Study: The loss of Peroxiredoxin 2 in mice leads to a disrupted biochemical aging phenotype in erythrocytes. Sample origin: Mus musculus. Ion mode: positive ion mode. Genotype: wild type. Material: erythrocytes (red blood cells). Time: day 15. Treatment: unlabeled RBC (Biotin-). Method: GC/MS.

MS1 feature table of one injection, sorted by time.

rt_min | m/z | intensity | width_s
16.06 | 77.1 | 7.3e4 | 1
16.06 | 119.2 | 9.7e4 | 2
16.07 | 356.2 | 9.6e4 | 1
16.07 | 96.9 | 6.1e4 | 4
16.08 | 355.1 | 2.1e5 | 7
16.08 | 190.3 | 8.7e4 | 4
16.08 | 264.6 | 8.4e4 | 1
16.08 | 133.1 | 2.5e5 | 8
16.08 | 131.1 | 8.1e4 | 2
16.09 | 96.0 | 2.6e5 | 17
16.09 | 357.1 | 7.2e4 | 1
16.09 | 210.2 | 7.8e4 | 3
16.09 | 279.5 | 7.7e4 | 2
16.09 | 253.2 | 7.4e4 | 1
16.11 | 204.5 | 1.1e5 | 4
16.11 | 253.1 | 6.9e4 | 1
16.11 | 145.8 | 6.8e4 | 2
16.11 | 149.0 | 6.4e4 | 3
16.11 | 203.9 | 6.1e4 | 1
16.12 | 148.2 | 1.3e5 | 4
16.12 | 77.0 | 9.2e4 | 2
16.12 | 194.2 | 7.7e4 | 5
16.12 | 340.2 | 9.7e4 | 3
16.12 | 431.2 | 7.4e4 | 4
16.12 | 268.1 | 6.5e4 | 1
16.12 | 266.2 | 6.4e4 | 5
16.12 | 95.0 | 6.3e4 | 1
16.12 | 178.1 | 6.0e4 | 3
16.13 | 210.0 | 6.4e4 | 3
16.14 | 355.4 | 7.7e4 | 2
16.14 | 197.2 | 7.5e4 | 2
16.14 | 354.7 | 6.8e4 | 2
16.14 | 163.0 | 9.2e4 | 2
16.14 | 179.1 | 6.8e4 | 3
16.14 | 134.1 | 6.5e4 | 4
16.14 | 206.4 | 2.6e5 | 1
16.14 | 146.2 | 9.1e4 | 1
16.14 | 220.4 | 8.8e4 | 2
16.14 | 189.7 | 6.3e4 | 5
16.15 | 177.1 | 1.2e5 | 5
16.15 | 253.0 | 9.0e4 | 2
16.15 | 429.2 | 1.9e5 | 11
16.15 | 119.1 | 8.6e4 | 2
16.15 | 267.6 | 6.4e4 | 2
16.16 | 415.8 | 6.5e4 | 2
16.16 | 356.3 | 6.8e4 | 3
16.16 | 97.0 | 6.1e4 | 2
16.17 | 72.2 | 1.5e5 | 1
16.17 | 192.1 | 1.3e5 | 4
16.17 | 204.4 | 6.2e4 | 2
16.17 | 219.1 | 6.0e4 | 6
16.19 | 190.4 | 9.5e4 | 3
16.19 | 222.3 | 6.3e4 | 1
16.19 | 339.9 | 7.4e4 | 1
16.19 | 266.0 | 7.0e4 | 4
16.20 | 431.2 | 1.0e5 | 1
16.20 | 249.0 | 8.1e4 | 7
16.20 | 339.3 | 7.7e4 | 1
16.20 | 202.9 | 6.8e4 | 1
16.20 | 340.2 | 6.1e4 | 1
16.21 | 78.1 | 6.2e4 | 4
16.21 | 223.0 | 7.1e4 | 1
16.21 | 145.4 | 7.0e4 | 2
16.22 | 284.1 | 6.6e4 | 4
16.22 | 72.4 | 1.8e5 | 3
16.22 | 248.8 | 6.7e4 | 1
16.23 | 325.0 | 2.1e5 | 6
16.23 | 204.9 | 1.2e5 | 3
16.23 | 176.1 | 7.2e4 | 1
16.23 | 339.9 | 6.5e4 | 1
16.23 | 117.0 | 6.0e4 | 2
16.24 | 285.3 | 6.8e4 | 1
16.24 | 177.0 | 1.1e5 | 2
16.24 | 133.9 | 7.2e4 | 2
16.24 | 134.9 | 6.7e4 | 2
16.25 | 327.4 | 1.1e5 | 3
16.25 | 59.1 | 9.4e4 | 4
16.25 | 130.8 | 7.5e4 | 2
16.26 | 205.3 | 2.0e5 | 4
16.26 | 77.1 | 8.4e4 | 2
16.26 | 146.4 | 1.1e5 | 2
16.26 | 119.0 | 8.9e4 | 4
16.26 | 210.2 | 7.7e4 | 1
16.26 | 503.2 | 6.6e4 | 2
16.26 | 194.1 | 6.2e4 | 4
16.26 | 328.1 | 6.2e4 | 1
16.27 | 190.3 | 7.6e4 | 3
16.27 | 204.9 | 1.1e5 | 2
16.27 | 269.2 | 7.5e4 | 1
16.27 | 160.8 | 6.1e4 | 1
16.28 | 340.4 | 1.0e5 | 1
16.29 | 401.1 | 7.3e4 | 2
16.29 | 191.3 | 1.7e5 | 1
16.29 | 55.3 | 6.6e4 | 1
16.29 | 115.0 | 6.6e4 | 1
16.29 | 149.1 | 1.3e5 | 1
16.29 | 415.2 | 1.1e5 | 1
16.29 | 280.0 | 7.8e4 | 4
16.30 | 177.0 | 1.2e5 | 3
16.30 | 204.4 | 1.1e5 | 1
16.30 | 103.1 | 8.0e4 | 2
16.30 | 135.1 | 9.7e4 | 4
16.30 | 121.0 | 6.5e4 | 1
16.31 | 326.2 | 1.3e5 | 2
16.31 | 269.1 | 8.4e4 | 3
16.31 | 132.4 | 7.1e4 | 3
16.31 | 264.2 | 6.6e4 | 2
16.31 | 340.5 | 1.4e5 | 2
16.31 | 251.2 | 7.5e4 | 5
16.32 | 313.2 | 6.0e4 | 1
16.33 | 295.1 | 6.2e4 | 2
16.33 | 197.2 | 6.1e4 | 1
16.33 | 284.3 | 7.3e4 | 1
16.33 | 268.2 | 6.8e4 | 3
16.34 | 194.2 | 7.0e4 | 2
16.34 | 222.2 | 6.7e4 | 9
16.34 | 356.0 | 9.8e4 | 1
16.34 | 189.2 | 6.0e4 | 5
16.35 | 210.1 | 8.3e4 | 1
16.35 | 401.1 | 6.3e4 | 3
16.35 | 202.3 | 6.1e4 | 1
16.36 | 205.3 | 1.3e5 | 2
16.36 | 249.1 | 8.5e4 | 4
16.36 | 328.0 | 6.3e4 | 5
16.36 | 430.2 | 9.8e4 | 3
16.37 | 72.2 | 2.4e5 | 2
16.37 | 103.1 | 6.3e4 | 4
16.38 | 204.4 | 1.2e5 | 2
16.38 | 55.1 | 8.3e4 | 4
16.38 | 97.2 | 7.6e4 | 1
16.38 | 132.2 | 7.0e4 | 7
16.38 | 134.7 | 6.3e4 | 2
16.38 | 309.2 | 6.3e4 | 3
16.38 | 129.1 | 1.6e5 | 2
16.38 | 309.7 | 1.0e5 | 2
16.38 | 69.2 | 8.6e4 | 1
16.38 | 210.1 | 6.7e4 | 1
16.39 | 354.5 | 8.0e4 | 1
16.39 | 327.0 | 1.5e5 | 7
16.39 | 145.4 | 7.5e4 | 3
16.39 | 399.1 | 6.5e4 | 1
16.39 | 57.2 | 6.3e4 | 2
16.40 | 356.3 | 6.9e4 | 3
16.40 | 205.7 | 1.5e5 | 2
16.41 | 430.3 | 7.9e4 | 5
16.41 | 340.4 | 1.2e5 | 4
16.41 | 328.3 | 6.1e4 | 1
16.42 | 280.3 | 1.4e5 | 4
16.42 | 205.2 | 1.3e5 | 3
16.42 | 192.1 | 1.3e5 | 7
16.42 | 415.2 | 9.8e4 | 1
16.42 | 117.0 | 6.2e4 | 3
16.42 | 146.2 | 1.2e5 | 3
16.42 | 130.8 | 6.0e4 | 2
16.43 | 177.1 | 9.8e4 | 3
16.43 | 163.0 | 7.1e4 | 3
16.43 | 401.1 | 9.1e4 | 1
16.44 | 326.2 | 8.4e4 | 10
16.44 | 279.4 | 6.5e4 | 3
16.44 | 355.2 | 1.7e5 | 4
16.44 | 325.9 | 6.8e4 | 4
16.44 | 197.3 | 6.3e4 | 4
16.45 | 145.7 | 6.0e4 | 3
16.45 | 149.0 | 7.2e4 | 5
16.46 | 205.4 | 1.3e5 | 4
16.46 | 96.9 | 8.6e4 | 3
16.46 | 59.1 | 8.1e4 | 5
16.46 | 219.1 | 7.5e4 | 2
16.46 | 119.2 | 9.5e4 | 5
16.46 | 399.1 | 6.4e4 | 3
16.48 | 355.9 | 7.4e4 | 3
16.48 | 415.0 | 1.1e5 | 1
16.48 | 190.1 | 7.5e4 | 2
16.48 | 134.1 | 6.1e4 | 2
16.49 | 205.9 | 2.1e5 | 5
16.49 | 135.1 | 8.0e4 | 5
16.49 | 430.9 | 6.3e4 | 2
16.49 | 103.0 | 6.2e4 | 3
16.50 | 146.2 | 8.3e4 | 3
16.50 | 118.8 | 7.1e4 | 2
16.50 | 146.7 | 2.3e5 | 1
16.50 | 204.1 | 6.5e4 | 7
16.50 | 204.9 | 1.5e5 | 5
16.50 | 343.1 | 1.5e5 | 4
16.50 | 71.8 | 7.0e4 | 4
16.50 | 253.1 | 6.0e4 | 3
16.52 | 324.3 | 6.2e4 | 1
16.52 | 401.2 | 6.9e4 | 1
16.53 | 130.6 | 6.8e4 | 2
16.53 | 205.4 | 1.7e5 | 2
16.53 | 132.3 | 6.2e4 | 2
16.54 | 145.4 | 7.1e4 | 5
16.54 | 223.2 | 7.0e4 | 4
16.54 | 268.0 | 6.2e4 | 6
16.54 | 72.4 | 2.4e5 | 3
16.54 | 118.4 | 1.0e5 | 1
16.54 | 204.6 | 9.0e4 | 2
16.55 | 280.5 | 2.2e5 | 1
16.55 | 132.5 | 9.3e4 | 3
16.56 | 356.2 | 9.4e4 | 3
